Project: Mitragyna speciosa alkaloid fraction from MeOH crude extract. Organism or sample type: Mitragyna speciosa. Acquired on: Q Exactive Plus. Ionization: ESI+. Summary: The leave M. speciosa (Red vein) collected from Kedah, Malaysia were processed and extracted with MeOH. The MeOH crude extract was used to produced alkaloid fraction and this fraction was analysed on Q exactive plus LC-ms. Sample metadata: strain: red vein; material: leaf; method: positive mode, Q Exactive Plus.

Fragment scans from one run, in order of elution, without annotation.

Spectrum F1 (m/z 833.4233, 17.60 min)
strong (>30%): 399.2277
medium (5-30%): 400.2310 367.2017 238.1437 226.1436 174.0913
weak (<5%): 401.2337 200.1069 175.0950 110.0966

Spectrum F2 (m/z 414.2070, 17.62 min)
strong (>30%): 397.2125 190.0862
medium (5-30%): 414.2108 398.2159 395.1966 297.1597 240.1595 238.1436 227.1175 226.1436 191.0895 175.0626 162.0915 110.0965
weak (<5%): 383.1974 381.1817 299.1754 281.1659 271.1427 243.1116 239.1483 224.1283 212.0948 198.0914 188.0704 174.0916 172.0751 168.1019 162.0550 144.0811 129.0546 115.0390 108.0811 98.0965 75.0444 70.0654

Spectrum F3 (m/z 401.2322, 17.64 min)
strong (>30%): 399.2277 174.0913
medium (5-30%): 401.2338 367.2010 239.1473 238.1438 227.1467 226.1436 200.1066 175.0948 159.0676 129.0546 110.0965
weak (<5%): 368.2055 328.1534 201.1108 194.1181 188.1065 168.1023 160.0748 144.0806 115.0391 75.0444

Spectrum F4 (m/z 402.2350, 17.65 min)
strong (>30%): 400.2311 175.0947 174.0913
medium (5-30%): 402.2364 368.2047 239.1470 238.1436 227.1469 226.1436 176.0974 110.0965
weak (<5%): 369.2079 240.1493 228.1502 201.1105 200.1061 160.0718 159.0678 129.0547 115.0391 111.0999 75.0444

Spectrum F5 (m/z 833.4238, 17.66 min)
strong (>30%): 399.2277
medium (5-30%): 400.2311 367.2014 238.1437 226.1437 174.0913
weak (<5%): 401.2336 200.1068 175.0949 110.0966

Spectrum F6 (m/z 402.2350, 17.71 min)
strong (>30%): 400.2310 175.0947 174.0913
medium (5-30%): 402.2365 368.2049 239.1472 238.1435 227.1470 226.1435 176.0976 111.0998 110.0965
weak (<5%): 369.2069 240.1493 228.1493 201.1104 200.1065 160.0721 159.0677 129.0547 115.0390 84.0811 75.0443

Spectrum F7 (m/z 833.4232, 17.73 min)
strong (>30%): 399.2277
medium (5-30%): 400.2310 367.2022 238.1436 226.1437 174.0913
weak (<5%): 401.2341 200.1071 175.0950 110.0966

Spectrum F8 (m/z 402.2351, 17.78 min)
strong (>30%): 400.2310 175.0947 174.0913
medium (5-30%): 402.2354 368.2047 239.1470 238.1436 227.1470 226.1436 176.0975 110.0965
weak (<5%): 369.2071 329.1568 240.1500 228.1493 201.1108 200.1068 189.1105 160.0727 159.0672 129.0546 115.0392 111.0998 84.0810 75.0443

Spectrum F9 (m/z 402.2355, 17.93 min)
strong (>30%): 400.2311 175.0947 174.0913
medium (5-30%): 402.2368 368.2049 239.1472 238.1436 227.1470 226.1438 176.0976 110.0966
weak (<5%): 369.2074 240.1499 228.1497 201.1107 200.1072 168.1019 160.0739 159.0684 129.0546 115.0390 111.0999 84.0810 75.0443

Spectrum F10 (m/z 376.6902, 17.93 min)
strong (>30%): 362.1254 355.1650 253.1337
medium (5-30%): 376.6900 375.1337 363.1289 361.1173 360.1097 356.1678 348.1080 347.1021 346.1553 345.1239 333.0855 293.1644 281.1642 277.0969 262.1468 254.1371 233.1087 227.1178 144.0806
weak (<5%): 365.1862 357.1713 337.1563 335.1031 330.1248 309.1227 291.1137 265.1327 263.1194 251.1181 249.1392 228.1222 199.0872 190.0871

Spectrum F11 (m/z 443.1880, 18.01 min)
strong (>30%): 443.1840 257.0995
medium (5-30%): 413.2092 283.1155 200.1073 187.0968 155.0702
weak (<5%): 441.2014 425.2439 415.2221 414.2109 412.1991 409.1742 399.1898 398.2172 397.2150 368.2083 321.1580 309.1249 297.1580 284.1184 283.1458 267.1127 261.1334 258.1023 238.1437 229.0972 226.1437 214.1105 190.0865 188.0712 174.0910 167.0703 111.0439 110.0964 75.0445

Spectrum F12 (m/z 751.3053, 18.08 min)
strong (>30%): 751.3066 399.2278 174.0914
medium (5-30%): 400.2309 397.2128 367.2029 355.1650 238.1434 226.1437 214.1102 200.1071 175.0951 110.0965
weak (<5%): 401.2367 398.2187 383.1978 356.1691 255.1501 239.1475 227.1470 202.1234 194.1168 180.1024 168.1021 166.0869 129.0548 115.0391 56.0499

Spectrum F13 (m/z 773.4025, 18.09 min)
strong (>30%): 369.2171
medium (5-30%): 370.2203 226.1438 144.0806
weak (<5%): 298.1438 238.1439 110.0966

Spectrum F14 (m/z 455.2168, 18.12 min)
strong (>30%): 455.2189
medium (5-30%): 439.1862 363.1342 339.1696 285.1233 255.1131
weak (<5%): 453.2065 440.1928 423.1553 409.2168 395.1978 381.1805 369.1952 367.1253 364.1395 363.1746 349.1552 340.1745 331.1085 303.1148 297.1603 286.1280 267.1129 260.0649 239.1180 186.0926 174.0919 75.0445

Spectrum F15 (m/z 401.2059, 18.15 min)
strong (>30%): 399.2274 174.0912
medium (5-30%): 367.1997 239.1473 238.1434 227.1472 226.1437 175.0949 159.0675 129.0546 110.0965
weak (<5%): 368.2024 200.1074 182.1178 171.1012 160.0742 115.0387 113.0510 95.0497 75.0443

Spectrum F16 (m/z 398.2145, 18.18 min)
strong (>30%): 174.0912
medium (5-30%): 398.2178 367.2017 328.1543 238.1434 226.1435 200.1071 188.1069 175.0948 159.0676 129.0545 110.0965
weak (<5%): 326.1754 270.1111 239.1477 236.1281 224.1278 199.0974 194.1175 186.0909 182.1175 171.1014 168.1013 162.0909 160.0756 146.0964 115.0390 108.0808 95.0491 84.0810 75.0443 56.0499

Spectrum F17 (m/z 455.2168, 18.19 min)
strong (>30%): 455.2180 297.1596
medium (5-30%): 339.1710 298.1625 285.1227 267.1126
weak (<5%): 453.2049 437.2071 415.2202 413.2643 397.2126 393.1804 381.1793 379.1638 367.1666 349.1553 340.1732 326.1915 323.1388 310.1647 309.1605 286.1264 285.1514 282.1359 281.1290 279.1496 268.1176 255.1129 250.2955 239.1157 190.0872 174.0915 132.1101 123.9237 99.0446 75.0446

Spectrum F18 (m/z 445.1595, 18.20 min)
strong (>30%): 445.1597 443.2181 229.0971
medium (5-30%): 254.1386 230.1005 201.1019 200.0704 190.0861 188.0704 174.0914 138.0911
weak (<5%): 443.1655 413.1663 397.2158 313.1548 298.1620 297.1601 283.1449 267.1126 238.1438 226.1447 222.1124 217.0974 214.0737 200.0914 199.0870 186.0912 184.0764 178.0857 175.0946 173.0828 167.0702 160.0760 110.0960 89.0600 75.0443

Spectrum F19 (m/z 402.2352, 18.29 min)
strong (>30%): 400.2309 175.0946 174.0912
medium (5-30%): 402.2366 239.1470 238.1435 227.1469 226.1436 176.0974 110.0965
weak (<5%): 329.1571 240.1494 228.1494 201.1103 200.1064 172.1048 171.1013 160.0714 159.0677 130.0579 129.0546 115.0390 111.0998 75.0443 56.0499

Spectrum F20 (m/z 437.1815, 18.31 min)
strong (>30%): 437.1835
weak (<5%): 161.3407 144.2976 107.4927 80.5920 77.5668 59.0729 57.5111 56.3888 50.2219

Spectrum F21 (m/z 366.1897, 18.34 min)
strong (>30%): 251.1542 197.1073
medium (5-30%): 279.1122 252.1578 198.1112 156.0801
weak (<5%): 335.1754 249.1385 223.1231 221.1080 209.1074 169.0755 168.0809 142.0651 123.0805

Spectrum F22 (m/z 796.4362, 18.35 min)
strong (>30%): 399.2275 174.0912
medium (5-30%): 400.2308 238.1436 226.1436 110.0965
weak (<5%): 175.0945 171.1017 129.0545 56.0499

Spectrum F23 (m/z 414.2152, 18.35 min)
strong (>30%): 397.2119 190.0861
medium (5-30%): 414.2108 398.2149 240.1593 238.1436 227.1177 226.1435 191.0894 175.0627 162.0910 110.0964
weak (<5%): 395.1959 383.1966 299.1749 297.1594 281.1656 245.1276 243.1133 239.1491 212.0942 198.0913 194.1170 188.0705 174.0913 172.0752 171.1019 162.0549 129.0544 115.0391 75.0442 70.0655 56.0499

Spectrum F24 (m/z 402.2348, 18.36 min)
strong (>30%): 400.2309 175.0947 174.0912
medium (5-30%): 402.2365 239.1470 238.1436 227.1470 226.1436 176.0975 110.0965
weak (<5%): 240.1497 228.1489 201.1106 200.1067 171.1015 160.0711 159.0676 129.0545 115.0389 111.0998 75.0443 56.0499

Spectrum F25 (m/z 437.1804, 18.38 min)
strong (>30%): 437.1836
medium (5-30%): 116.0707
weak (<5%): 421.2050 375.7475 226.1415

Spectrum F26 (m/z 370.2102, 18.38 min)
strong (>30%): 368.2046
medium (5-30%): 370.2123 252.1574 251.1541 198.1107 197.1072
weak (<5%): 253.1612 199.1136 144.0807

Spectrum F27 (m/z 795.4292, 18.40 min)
strong (>30%): 399.2273 174.0911
medium (5-30%): 238.1434 226.1434 110.0964
weak (<5%): 171.1013 115.0390

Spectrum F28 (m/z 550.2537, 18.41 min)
strong (>30%): 550.2548
medium (5-30%): 421.2092 380.1598
weak (<5%): 534.2249 424.2042 422.2144 420.2029 408.2018 407.1955 393.1809 382.1532 381.1662 380.2070 379.1544 351.1311 348.1838 339.1296 269.1241 268.1195 267.1129 254.1050 253.0973 240.1246 238.0863 226.7501 226.1072 226.0870 213.1511 177.0543 72.0363

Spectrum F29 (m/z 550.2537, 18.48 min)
strong (>30%): 550.2546
medium (5-30%): 380.1609
weak (<5%): 534.2195 445.3303 421.2095 407.1965 389.2448 381.1634 351.1339 268.1202 267.1125 226.0861 209.0217 204.9933 148.9816 51.9041

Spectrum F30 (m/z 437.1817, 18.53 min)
strong (>30%): 437.1825
medium (5-30%): 256.1702 75.0442
weak (<5%): 156.0725

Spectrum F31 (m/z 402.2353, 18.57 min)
strong (>30%): 400.2309 175.0947 174.0912
medium (5-30%): 402.2367 239.1469 238.1435 227.1470 226.1436 176.0975 110.0964
weak (<5%): 329.1564 240.1496 228.1488 201.1107 200.1072 178.0945 171.1012 160.0719 159.0677 130.0576 129.0547 115.0392 111.0998 75.0443 56.0499

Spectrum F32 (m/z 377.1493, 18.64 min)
strong (>30%): 377.1490 215.1276
medium (5-30%): 375.1329 363.1307 362.1253 361.1172 347.1019 346.1548 343.1750 330.1247 233.1380 216.1309 147.0651 129.0545 111.0441 101.0598 69.0702
weak (<5%): 361.1837 360.1104 349.1161 348.1051 347.1561 345.1214 333.0867 319.1431 303.1477 197.1165 83.0492

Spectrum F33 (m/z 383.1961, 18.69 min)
strong (>30%): 184.0994 174.0912 160.0757
medium (5-30%): 381.1807 367.2016 367.1623 366.1918 365.1875 353.1854 351.1700 321.1584 311.1393 282.1695 281.1651 281.1292 267.1499 251.1542 239.1538 237.1391 226.1443 225.1389 224.1284 223.1234 213.1024 197.1073 170.0964 170.0836 158.0962 156.0803 144.0807 132.0806 115.0391 110.0967 108.0810 75.0444
weak (<5%): 337.1910

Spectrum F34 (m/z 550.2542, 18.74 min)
strong (>30%): 550.2544
medium (5-30%): 380.1601 268.1193 267.1125
weak (<5%): 548.2363 420.2042 407.1967 394.1801 381.1610 360.2145 339.1332 331.1424 323.1411 295.1469 269.1227 253.0980 240.1249 239.1192 226.0860 199.1380 197.0847 190.0852 119.9271

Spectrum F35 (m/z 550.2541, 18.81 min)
strong (>30%): 550.2546
medium (5-30%): 381.1618 380.1601 268.1206 267.1137 226.0857
weak (<5%): 535.2293 517.7706 421.2101 420.2057 408.2011 407.1960 365.1363 364.1275 339.1335 295.1418 288.0962 269.1244 254.1038 253.0970 240.1257 239.1185 227.0904 214.1113 202.1236 182.1179 153.0258 62.9704 62.9671

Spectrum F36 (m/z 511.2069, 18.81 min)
strong (>30%): 511.2068
medium (5-30%): 452.1892 451.1860 335.1377
weak (<5%): 425.1249 419.1582 395.1601 357.2636 349.1553 339.1701 307.1437 307.1083 283.9159 218.0547 78.8811

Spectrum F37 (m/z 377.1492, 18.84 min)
strong (>30%): 377.1479 375.1338
medium (5-30%): 363.1295 362.1252 361.1149 360.1063 359.1021 347.1012 346.1549 345.1224 330.1246
weak (<5%): 364.1360 349.1164 348.1089 347.1633 344.1396 336.1029 335.1008 334.0900 333.0849 332.0773 331.1295 319.1418 318.1598 309.1218 305.1268 303.1463 302.1015 291.1147 290.1399 289.1317 287.1184 273.1028 252.9034 221.2590

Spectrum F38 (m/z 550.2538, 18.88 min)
strong (>30%): 550.2546 173.0807
medium (5-30%): 517.2288 389.1802 381.1631 380.1604 268.1197 267.1122 226.0860 217.1068 155.0701 111.0441
weak (<5%): 535.2358 420.2042 407.1953 365.1451 345.1525 344.9161 339.1339 323.1377 269.1262 261.1335 253.0973 240.1255 239.1181 226.1069 214.1087 182.1169 129.0547 127.0755 101.0598 83.0493 75.0444

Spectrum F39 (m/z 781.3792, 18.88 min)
strong (>30%): 397.2119 385.1754
medium (5-30%): 398.2155 386.1786 283.1444
weak (<5%): 781.3805 387.1795 382.1860 381.1805 370.1488 369.1437 323.1741 292.1574 284.1472 281.1644 263.1181 227.1176 174.0914

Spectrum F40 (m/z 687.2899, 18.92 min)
strong (>30%): 687.2903 399.2275 174.0912
medium (5-30%): 400.2310 367.2006 238.1434 226.1436 200.1069 175.0947 110.0965
weak (<5%): 401.2334 397.2121 368.2060 255.1497 239.1467 227.1465 202.1227 194.1174 168.1014 159.0674 129.0546 115.0390 75.0440 56.0495
